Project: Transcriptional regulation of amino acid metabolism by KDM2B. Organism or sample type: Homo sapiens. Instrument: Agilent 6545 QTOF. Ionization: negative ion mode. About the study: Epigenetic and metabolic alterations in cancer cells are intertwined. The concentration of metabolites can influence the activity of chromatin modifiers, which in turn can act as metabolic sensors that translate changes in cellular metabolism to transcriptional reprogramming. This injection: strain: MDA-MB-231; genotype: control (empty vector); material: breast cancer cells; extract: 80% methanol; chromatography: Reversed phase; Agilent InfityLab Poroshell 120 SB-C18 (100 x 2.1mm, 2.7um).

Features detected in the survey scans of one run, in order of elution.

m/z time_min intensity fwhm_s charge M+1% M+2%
500.636 1.34 9.6e4 5 - - -
246.916 1.34 8.5e4 6 - - -
562.636 1.34 8.4e4 5 - - -
226.949 1.34 8.3e4 6 - - -
921.892 1.34 5.8e4 3 - - -
542.892 1.34 4.8e4 5 - - -
518.607 1.34 4.6e4 4 - - -
622.593 1.34 4.5e4 4 - - -
476.888 1.34 3.9e4 4 - - -
737.026 1.34 3.7e4 4 - - -
360.971 1.35 2.6e5 8 - - -
403.999 1.35 2.5e5 14 - - -
424.977 1.35 2.0e5 8 - - -
656.076 1.35 1.2e5 8 - - -
202.072 1.35 1.1e5 6 - - -
460.954 1.35 1.1e5 7 - - -
208.028 1.35 1.0e5 5 - - -
861.888 1.35 9.6e4 5 - - -
537.388 1.35 9.0e4 5 - - -
865.929 1.35 8.9e4 6 - - -
425.081 1.35 8.4e4 4 - - -
369.000 1.35 7.2e4 6 - - -
688.538 1.35 6.9e4 4 - - -
677.047 1.35 6.6e4 4 - - -
577.357 1.35 6.4e4 4 - - -
567.366 1.35 6.3e4 3 - - -
236.989 1.35 6.1e4 3 - - -
655.068 1.35 5.7e4 7 - - -
540.894 1.35 5.5e4 6 - - -
479.428 1.35 4.7e4 5 - - -
221.059 1.35 4.7e4 3 - - -
462.951 1.35 4.7e4 6 - - -
440.681 1.35 4.6e4 5 - - -
579.356 1.35 4.5e4 5 - - -
919.846 1.35 4.1e4 3 - - -
607.336 1.35 4.1e4 3 - - -
484.932 1.35 3.8e4 3 - - -
555.497 1.35 3.7e4 4 - - -
904.270 1.35 3.7e4 4 - - -
600.851 1.35 3.7e4 4 - - -
380.016 1.35 3.6e4 5 - - -
140.912 1.36 2.3e5 5 - - -
207.836 1.36 2.2e5 6 - - -
205.839 1.36 2.2e5 6 - - -
801.932 1.36 1.9e5 5 1 27 107
539.409 1.36 1.2e5 8 - - -
628.558 1.36 1.1e5 4 - - -
274.105 1.36 9.9e4 7 - - -
176.036 1.36 9.8e4 5 - - -
508.409 1.36 9.6e4 5 - - -
644.031 1.36 9.4e4 4 - - -
717.018 1.36 8.9e4 4 1 54 -
707.996 1.36 8.8e4 6 - - -
342.734 1.36 8.5e4 6 - - -
536.366 1.36 8.4e4 4 - - -
859.893 1.36 8.2e4 4 - - -
209.833 1.36 7.7e4 5 - - -
560.591 1.36 7.5e4 6 - - -
714.995 1.36 7.5e4 4 1 69 -
566.367 1.36 7.3e4 5 - - -
644.990 1.36 6.6e4 6 - - -
535.367 1.36 6.5e4 4 - - -
604.059 1.36 6.3e4 6 - - -
400.692 1.36 5.7e4 6 - - -
594.325 1.36 5.1e4 4 - - -
478.431 1.36 5.0e4 4 - - -
580.166 1.36 4.9e4 4 - - -
545.373 1.36 4.8e4 3 - - -
407.031 1.36 4.0e4 3 - - -
626.347 1.36 3.9e4 3 - - -
218.066 1.38 3.4e5 6 - - -
278.830 1.38 2.2e5 5 - - -
349.072 1.38 1.5e5 6 - - -
657.037 1.38 1.4e5 4 2 41 -
325.071 1.38 9.9e4 8 - - -
696.046 1.38 9.8e4 5 - - -
357.105 1.38 7.6e4 3 - - -
200.056 1.38 6.1e4 6 - - -
249.992 1.38 5.6e4 7 - - -
119.946 1.38 4.4e4 6 - - -
228.902 1.39 9.9e4 3 - - -
418.112 1.39 7.3e4 7 - - -
201.053 1.39 7.0e4 3 - - -
189.020 1.40 2.1e5 6 - - -
578.014 1.40 1.6e5 3 - - -
162.040 1.40 1.6e5 4 - - -
539.140 1.40 3.8e4 3 - - -
380.004 1.41 3.7e5 3 - - -
565.919 1.41 3.0e5 3 - - -
918.999 1.41 3.0e5 3 - - -
647.929 1.41 2.7e5 8 - - -
549.953 1.41 2.7e5 10 - - -
324.087 1.41 2.0e5 2 - - -
616.024 1.41 1.9e5 3 - - -
573.951 1.41 1.7e5 3 - - -
420.022 1.41 1.7e5 3 - - -
498.979 1.41 1.7e5 3 - - -
669.912 1.41 1.6e5 8 - - -
158.013 1.41 1.5e5 4 - - -
247.093 1.41 1.3e5 6 - - -
